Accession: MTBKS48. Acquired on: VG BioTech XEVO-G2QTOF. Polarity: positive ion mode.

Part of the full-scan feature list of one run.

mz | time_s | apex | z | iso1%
769.499 | 703 | 7.7e2 | - | -
769.465 | 703 | 4.5e2 | - | -
501.362 | 703 | 4.3e2 | - | -
788.610 | 703 | 4.1e2 | 1 | 54
684.207 | 703 | 4.6e2 | - | -
761.423 | 703 | 4.0e2 | - | -
855.402 | 703 | 3.9e2 | - | -
361.239 | 703 | 7.6e2 | - | -
461.320 | 703 | 4.6e2 | - | -
700.548 | 703 | 4.2e2 | 1 | 59
832.613 | 703 | 3.5e2 | 1 | 39
761.408 | 703 | 5.7e2 | - | -
656.534 | 703 | 5.5e2 | 1 | 39
461.335 | 703 | 3.8e2 | - | -
727.480 | 703 | 5.2e2 | - | -
721.478 | 703 | 4.5e2 | - | -
658.414 | 703 | 4.1e2 | - | -
698.449 | 703 | 7.8e2 | - | -
739.482 | 703 | 5.9e2 | - | -
729.490 | 703 | 4.3e2 | - | -
720.424 | 703 | 4.0e2 | - | -
850.575 | 703 | 3.5e2 | - | -
567.438 | 703 | 8.5e2 | - | -
645.401 | 703 | 4.2e2 | - | -
589.406 | 703 | 3.3e2 | - | -
633.443 | 703 | 4.0e2 | 1 | 64
658.425 | 703 | 3.8e2 | - | -
855.394 | 703 | 3.2e2 | - | -
817.559 | 704 | 5.6e2 | 1 | 54
720.372 | 704 | 5.5e2 | - | -
612.506 | 704 | 5.2e2 | - | -
790.552 | 704 | 4.6e2 | - | -
721.392 | 704 | 3.9e2 | - | -
832.625 | 704 | 3.6e2 | - | -
854.570 | 704 | 3.4e2 | - | -
307.225 | 704 | 8.4e2 | - | -
541.389 | 704 | 7.2e2 | - | -
831.578 | 704 | 4.8e2 | - | -
821.412 | 704 | 4.8e2 | - | -
853.408 | 704 | 3.8e2 | - | -
